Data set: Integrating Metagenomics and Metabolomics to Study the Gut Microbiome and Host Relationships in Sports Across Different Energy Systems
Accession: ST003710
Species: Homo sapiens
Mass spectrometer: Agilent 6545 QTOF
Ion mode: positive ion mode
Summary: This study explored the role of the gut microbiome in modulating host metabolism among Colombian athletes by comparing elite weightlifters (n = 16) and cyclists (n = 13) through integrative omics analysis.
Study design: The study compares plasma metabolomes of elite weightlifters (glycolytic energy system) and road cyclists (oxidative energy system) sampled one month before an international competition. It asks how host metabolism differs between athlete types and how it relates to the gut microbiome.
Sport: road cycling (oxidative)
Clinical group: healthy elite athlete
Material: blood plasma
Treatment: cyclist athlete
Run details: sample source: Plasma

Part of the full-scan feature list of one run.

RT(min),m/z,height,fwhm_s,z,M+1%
14.37,475.340,2.4e3,17,-,-
14.37,555.366,2.3e3,4,-,-
14.37,59.931,2.1e3,74,-,-
14.37,751.547,1.5e3,57,-,-
14.37,90.935,1.5e3,9,-,-
14.37,212.238,1.5e3,10,-,-
14.37,597.508,1.2e3,10,-,-
14.37,727.550,1.2e3,16,-,-
14.37,520.338,1.2e3,14,-,-
14.37,791.628,1.1e3,9,-,-
14.39,100.957,6.8e3,140,-,-
14.39,195.122,2.3e3,15,-,-
14.39,62.929,1.8e3,38,-,-
14.39,485.356,1.5e3,9,-,-
14.39,407.336,1.4e3,25,-,-
14.39,592.470,1.3e3,11,-,-
14.40,904.479,6.5e3,59,-,-
14.40,788.668,3.4e3,22,1,46
14.40,438.380,2.4e3,11,-,-
14.40,587.513,2.3e3,21,-,-
14.40,905.518,1.7e3,11,-,-
14.40,836.666,1.6e3,12,-,-
14.40,794.511,1.6e3,6,-,-
14.40,617.474,1.6e3,18,-,-
14.40,611.366,1.4e3,29,-,-
14.40,71.086,1.2e3,11,-,-
14.40,898.465,1.2e3,16,-,-
14.40,741.565,1.2e3,10,-,-
14.40,103.955,1.1e3,8,-,-
14.40,721.592,1.1e3,5,-,-
14.42,781.617,3.0e3,24,-,-
14.42,746.569,2.9e3,17,-,-
14.42,773.621,2.4e3,41,-,-
14.42,728.587,2.1e3,20,-,-
14.42,825.566,1.8e3,6,-,-
14.42,239.149,1.3e3,13,-,-
14.42,743.627,1.2e3,10,-,-
14.42,813.556,1.1e3,5,-,-
14.43,489.356,6.6e3,6,1,35
14.43,467.374,4.8e3,5,-,-
14.43,547.521,4.5e3,19,1,47
14.43,449.362,3.9e3,6,-,-
14.43,568.429,3.0e3,20,-,-
14.43,431.353,2.9e3,6,-,-
14.43,920.455,2.6e3,61,-,-
14.43,823.538,1.9e3,26,-,-
14.43,277.216,1.8e3,5,-,-
14.43,897.458,1.3e3,10,-,-
14.43,802.547,1.2e3,9,-,-
14.45,121.029,4.9e3,5,-,-
14.45,798.598,2.8e3,25,-,-
14.45,815.577,1.5e3,26,-,-
14.45,731.540,1.2e3,15,-,-
14.45,253.253,1.1e3,8,-,-
14.47,587.425,2.4e3,10,-,-
14.47,473.364,1.4e3,12,-,-
14.47,891.500,1.3e3,11,-,-
14.47,824.649,1.3e3,23,-,-
14.47,824.614,1.2e3,21,-,-
14.47,928.490,1.2e3,19,-,-
14.47,770.510,1.1e3,7,-,-
14.48,395.222,2.7e3,3,-,-
14.48,400.415,2.0e3,5,-,-
14.48,607.443,1.2e3,18,-,-
14.48,679.509,1.2e3,16,-,-
14.48,585.374,1.1e3,14,-,-
14.50,716.518,5.5e3,6,1,52
14.50,889.528,2.4e3,56,-,-
14.50,767.536,2.3e3,33,-,-
14.50,888.509,1.5e3,6,-,-
14.50,568.479,1.4e3,19,-,-
14.50,911.515,1.3e3,18,-,-
14.50,801.682,1.3e3,22,-,-
14.50,859.498,1.3e3,37,-,-
14.52,798.632,2.6e3,10,-,-
14.52,946.470,1.9e3,56,-,-
14.52,551.468,1.4e3,14,-,-
14.52,887.506,1.4e3,13,-,-
14.52,283.263,1.3e3,16,-,-
14.53,684.564,2.8e3,27,-,-
14.53,565.411,2.5e3,11,2,83
14.53,776.564,1.7e3,32,-,-
14.53,916.514,1.6e3,35,-,-
14.53,354.337,1.5e3,8,-,-
14.53,526.432,1.4e3,8,-,-
14.53,780.670,1.1e3,7,-,-
14.53,736.573,1.1e3,8,-,-
14.55,336.326,5.8e3,12,-,-
14.55,930.493,4.0e3,59,-,-
14.55,533.383,2.3e3,22,-,-
14.55,319.300,1.5e3,7,-,-
14.55,256.299,1.5e3,11,-,-
14.55,533.458,1.4e3,10,-,-
14.55,865.501,1.4e3,7,-,-
14.55,594.485,1.3e3,17,-,-
14.55,376.321,1.3e3,8,-,-
14.55,230.248,1.2e3,8,-,-
14.55,878.493,1.2e3,10,-,-
14.57,672.491,5.9e3,5,-,-
14.57,886.509,2.0e3,49,-,-
14.57,890.502,2.0e3,21,-,-
14.57,513.356,1.8e3,32,-,-
14.57,923.489,1.5e3,17,-,-
14.57,854.462,1.4e3,18,-,-
14.57,727.573,1.3e3,7,-,-
14.58,552.404,4.0e3,6,1,47
14.58,543.399,3.7e3,9,2,62
14.58,831.628,2.2e3,9,-,-
14.58,774.640,1.4e3,10,-,-
14.58,543.430,1.3e3,7,-,-
14.58,855.585,1.1e3,17,-,-
14.60,823.542,3.0e3,3,-,-
14.60,435.346,2.0e3,13,-,-
14.60,861.501,1.7e3,101,-,-
14.60,393.321,1.4e3,28,-,-
14.60,848.648,1.4e3,22,-,-
14.62,57.935,4.0e3,67,-,-
14.62,390.314,3.0e3,7,-,-
14.62,678.552,2.4e3,41,-,-
14.62,836.664,1.9e3,8,-,-
14.62,337.330,1.7e3,9,-,-
14.62,304.319,1.7e3,17,-,-
14.62,734.614,1.6e3,19,-,-
14.62,912.520,1.5e3,6,-,-
14.62,338.393,1.0e3,8,-,-
14.63,521.385,2.9e3,11,-,-
14.63,412.295,2.6e3,7,-,-
14.63,910.513,2.5e3,77,-,-
14.63,767.629,2.1e3,11,-,-
14.63,865.515,1.7e3,8,-,-
14.63,561.412,1.1e3,7,-,-
14.65,572.453,4.9e3,6,-,-
14.65,573.453,3.2e3,6,-,-
14.65,559.397,2.9e3,6,-,-
14.65,537.415,2.6e3,11,-,-
14.65,858.494,1.9e3,42,-,-
14.65,864.504,1.8e3,45,-,-
14.65,921.457,1.5e3,53,-,-
14.65,797.676,1.2e3,8,-,-
14.67,161.096,5.1e3,4,-,-
14.67,499.374,2.2e3,9,-,-
14.67,163.074,1.7e3,6,-,-
14.67,902.482,1.7e3,13,-,-
14.67,813.549,1.3e3,33,-,-
14.67,512.416,1.2e3,17,-,-
14.67,599.465,1.2e3,6,-,-
14.68,766.534,4.7e3,18,-,-
14.68,531.365,2.2e3,8,-,-
14.68,352.339,1.9e3,41,-,-
14.68,105.034,1.6e3,24,-,-
14.68,924.486,1.5e3,39,-,-
14.68,777.470,1.4e3,9,-,-
14.68,748.529,1.3e3,9,-,-
14.68,777.525,1.2e3,17,-,-
14.70,429.374,3.9e3,42,-,-
14.70,484.436,2.7e3,4,-,-
14.70,467.373,2.3e3,11,-,-
14.70,788.350,2.2e3,20,-,-
14.70,890.518,1.7e3,28,-,-
14.70,700.530,1.5e3,36,-,-
14.70,587.426,1.3e3,7,-,-
14.70,917.521,1.2e3,11,-,-
14.72,788.557,4.5e3,35,-,-
14.72,797.453,3.3e3,31,1,62
14.72,733.609,2.9e3,11,-,-
14.72,479.333,1.9e3,58,-,-
14.72,948.470,1.8e3,32,-,-
14.72,755.612,1.7e3,4,-,-
14.72,704.621,1.5e3,12,-,-
14.72,349.295,1.3e3,6,-,-
14.72,410.348,1.2e3,10,-,-
14.73,329.248,6.3e3,4,-,-
14.73,835.662,3.3e3,38,-,-
14.73,852.553,2.2e3,70,-,-
14.73,713.500,1.8e3,40,-,-
14.73,677.594,1.8e3,5,-,-
14.73,449.363,1.5e3,4,-,-
14.73,96.938,1.3e3,11,-,-
14.73,856.715,1.3e3,12,-,-
14.73,897.463,1.1e3,12,-,-
14.73,803.544,1.1e3,7,-,-
14.75,831.628,2.4e3,12,-,-
14.75,477.357,2.2e3,13,-,-
14.75,707.541,1.7e3,76,-,-
14.75,298.380,1.4e3,172,-,-
14.75,850.557,1.1e3,16,-,-
14.76,640.537,2.9e3,20,1,48
14.76,678.506,2.3e3,36,-,-
14.76,922.464,1.9e3,95,-,-
14.76,850.667,1.1e3,9,-,-
14.76,802.562,1.1e3,7,-,-
14.78,85.941,4.5e3,95,-,-
14.78,727.545,1.5e3,5,-,-
14.78,468.387,1.5e3,9,-,-
14.78,853.556,1.1e3,7,-,-
14.80,378.299,2.9e3,5,-,-
14.80,822.599,2.1e3,22,-,-
14.80,543.399,1.9e3,10,-,-
14.80,697.575,1.8e3,7,-,-
14.80,787.535,1.8e3,18,-,-
14.80,149.036,1.7e3,13,-,-
14.80,594.487,1.3e3,12,-,-
14.81,239.237,5.7e3,4,-,-
14.81,465.217,3.8e3,4,-,-
14.81,755.578,3.1e3,29,-,-
14.81,441.298,3.0e3,8,-,-
14.81,399.251,2.1e3,31,-,-
14.81,123.117,2.0e3,11,-,-
14.81,485.357,1.7e3,30,-,-
14.81,799.603,1.6e3,45,-,-
14.81,617.473,1.5e3,29,-,-
14.81,540.445,1.4e3,11,-,-
14.81,860.611,1.2e3,7,-,-
14.81,236.237,1.1e3,9,-,-
14.83,878.465,2.2e3,41,-,-
14.83,848.640,1.5e3,9,-,-
14.85,445.369,1.8e3,38,-,-
14.85,880.523,1.6e3,11,-,-
14.85,133.102,1.5e3,27,-,-
14.85,774.648,1.4e3,7,-,-
14.85,465.357,1.3e3,16,-,-
14.85,520.435,1.1e3,12,-,-
14.86,509.383,5.0e3,5,-,-
14.86,764.597,2.2e3,24,-,-
14.86,102.955,1.9e3,83,-,-
14.86,890.504,1.8e3,24,-,-
14.86,887.515,1.6e3,31,-,-
14.88,250.087,5.0e3,5,-,-
14.88,414.432,3.8e3,6,-,-
14.88,232.076,3.1e3,4,-,-
14.88,493.390,3.0e3,7,-,-
14.88,515.371,1.9e3,29,-,-
14.88,521.384,1.6e3,8,-,-
14.88,776.606,1.4e3,5,-,-
14.88,868.516,1.2e3,14,-,-
14.90,775.569,4.1e3,39,-,-
14.90,536.468,4.1e3,5,-,-
14.90,535.399,3.4e3,13,1,41
14.90,574.386,3.2e3,6,-,-
14.90,728.561,1.8e3,13,-,-
14.90,506.360,1.6e3,33,-,-
14.90,866.498,1.5e3,51,-,-
14.90,105.033,1.2e3,11,-,-
14.90,748.532,1.1e3,13,-,-
14.91,767.536,2.7e3,12,-,-
14.91,119.086,2.2e3,54,-,-
14.91,888.518,2.0e3,32,-,-
14.91,821.586,1.6e3,18,-,-
14.91,470.421,1.5e3,11,-,-
14.91,74.938,1.4e3,13,-,-
14.91,865.527,1.4e3,22,-,-
14.91,911.519,1.2e3,11,-,-
14.93,747.573,2.4e3,51,1,66
14.93,352.320,1.7e3,5,-,-
14.93,383.204,1.7e3,8,-,-
14.93,788.723,1.5e3,16,-,-
14.93,141.114,1.3e3,11,-,-
14.93,898.466,1.2e3,8,-,-
14.95,798.599,3.6e3,20,-,-
14.95,467.373,3.1e3,10,-,-
14.95,916.514,1.9e3,17,-,-
14.95,473.363,1.8e3,14,-,-
14.95,859.598,1.4e3,22,-,-
14.96,774.565,6.4e3,46,-,-
14.96,706.538,3.2e3,76,-,-
14.96,789.666,2.1e3,9,-,-
14.96,896.453,1.9e3,55,-,-
14.96,158.154,1.8e3,41,-,-
14.96,755.604,1.7e3,5,-,-
14.96,230.248,1.7e3,17,-,-
14.96,855.576,1.6e3,9,-,-
14.96,856.713,1.4e3,6,-,-
14.96,557.382,1.2e3,20,-,-
14.96,837.658,1.2e3,10,-,-
14.98,596.510,4.2e3,13,-,-
14.98,798.615,3.3e3,14,-,-
14.98,407.335,2.6e3,25,-,-
14.98,879.468,1.8e3,6,-,-
14.98,741.558,1.3e3,5,-,-
14.98,513.356,1.3e3,6,-,-
14.98,846.595,1.2e3,8,-,-
14.98,892.519,1.1e3,7,-,-
15.00,753.564,2.4e3,35,-,-
15.00,776.561,2.3e3,10,-,-
15.00,885.500,2.3e3,91,-,-
15.00,517.389,2.3e3,39,-,-
15.00,717.556,2.2e3,16,-,-
15.00,956.509,1.5e3,44,-,-
15.00,598.513,1.4e3,10,-,-
15.00,163.075,1.3e3,7,-,-
15.01,788.669,5.3e3,15,-,-
15.01,862.505,2.3e3,63,1,73
15.01,628.376,2.0e3,57,-,-
15.01,920.465,1.7e3,7,-,-
15.01,769.680,1.5e3,9,-,-
15.01,865.490,1.1e3,6,-,-
15.03,270.280,2.8e3,7,-,-
15.03,909.510,2.6e3,38,-,-
15.03,537.416,1.7e3,18,-,-
15.03,795.712,1.3e3,8,-,-
15.05,363.311,2.8e3,16,-,-
15.05,645.498,2.6e3,7,-,-
15.05,672.527,2.1e3,16,-,-
15.05,776.607,1.5e3,14,-,-
15.06,541.388,2.5e3,6,-,-
15.06,391.307,1.7e3,4,-,-
15.06,496.340,1.4e3,20,-,-
15.08,57.070,7.1e3,6,-,-
15.08,71.086,7.0e3,5,-,-
15.08,83.086,5.9e3,4,-,-
15.08,81.070,5.4e3,4,-,-
15.08,97.101,4.5e3,9,-,-
15.08,137.133,4.5e3,4,-,-
15.08,111.117,4.5e3,7,-,-
15.08,85.102,4.0e3,5,-,-
15.08,489.356,3.3e3,8,-,-
15.08,491.373,3.1e3,7,-,-
15.08,531.367,2.6e3,6,-,-
15.08,578.419,2.2e3,7,-,-
15.08,536.401,2.0e3,7,-,-
15.08,520.436,1.9e3,13,-,-
15.08,150.026,1.8e3,24,-,-
15.08,487.340,1.7e3,13,-,-
15.08,403.359,1.6e3,24,-,-
15.08,107.085,1.6e3,19,-,-
15.08,115.964,1.5e3,9,-,-
15.08,777.575,1.4e3,9,-,-
15.09,221.227,4.9e3,4,-,-
15.09,406.331,4.8e3,7,-,-
15.09,69.070,4.1e3,5,-,-
15.09,519.404,3.9e3,11,1,46
15.09,597.510,3.8e3,17,-,-
15.09,552.484,3.5e3,17,1,42
15.09,545.390,3.1e3,4,-,-
15.09,507.366,2.8e3,7,-,-
15.09,339.273,2.3e3,5,-,-
15.09,279.093,2.2e3,82,-,-
15.09,501.395,2.1e3,8,-,-
15.09,420.319,1.9e3,25,-,-
15.09,599.465,1.9e3,25,-,-
15.09,253.253,1.8e3,7,-,-
15.09,419.351,1.6e3,26,-,-
15.09,746.511,1.6e3,8,-,-
15.09,702.553,1.4e3,8,-,-
15.11,354.337,6.2e3,5,-,-
15.11,798.630,4.5e3,14,-,-
15.11,775.602,2.7e3,52,-,-
15.11,533.382,2.4e3,7,-,-
15.11,425.364,2.4e3,24,-,-
15.11,515.372,2.2e3,7,-,-
15.11,319.300,2.2e3,13,-,-
15.11,589.445,1.5e3,12,-,-
15.11,801.615,1.3e3,18,-,-
15.13,805.616,6.8e3,31,-,-
15.13,281.248,6.7e3,8,-,-
15.13,820.581,3.8e3,13,-,-
15.13,728.568,3.3e3,20,-,-
15.13,816.638,3.1e3,13,-,-
15.13,779.602,2.6e3,39,-,-
15.13,245.226,2.5e3,5,-,-
15.13,561.488,2.3e3,65,-,-
15.13,503.409,2.3e3,9,-,-
15.13,791.629,2.0e3,44,-,-
15.13,829.678,1.7e3,26,-,-
15.13,149.035,1.6e3,12,-,-
15.13,664.457,1.4e3,24,-,-
15.14,754.573,7.0e3,82,1,52
15.14,814.573,5.9e3,7,1,51
15.14,263.237,5.7e3,6,-,-
15.14,802.536,4.8e3,33,1,72
15.14,535.398,4.8e3,8,-,-
15.14,833.648,3.8e3,32,-,-
15.14,753.577,3.5e3,13,-,-
15.14,449.364,3.3e3,9,-,-
15.14,794.513,3.2e3,32,1,70
15.14,836.668,3.1e3,23,-,-
15.14,705.527,2.9e3,25,-,-
15.14,579.498,2.8e3,16,-,-
15.14,802.569,2.5e3,9,-,-
15.14,826.569,2.3e3,10,-,-
15.14,824.613,2.2e3,35,-,-
15.14,776.522,2.1e3,73,-,-
15.14,745.650,2.0e3,13,-,-
15.14,842.605,2.0e3,8,-,-
15.14,133.101,1.8e3,9,-,-
15.14,601.482,1.7e3,11,-,-
15.14,475.379,1.6e3,6,-,-
15.14,840.582,1.5e3,9,-,-
15.14,846.635,1.2e3,13,-,-
15.16,798.601,5.8e3,14,-,-
15.16,764.604,2.5e3,21,-,-
15.16,575.468,2.4e3,18,-,-
15.16,770.512,2.4e3,39,-,-
15.16,559.473,2.0e3,91,-,-
15.16,848.638,1.6e3,9,-,-
15.18,347.280,3.3e3,4,-,-
15.18,789.667,2.3e3,9,-,-
15.18,872.552,2.3e3,61,1,70
15.18,141.114,1.4e3,7,-,-
15.18,151.096,1.3e3,6,-,-
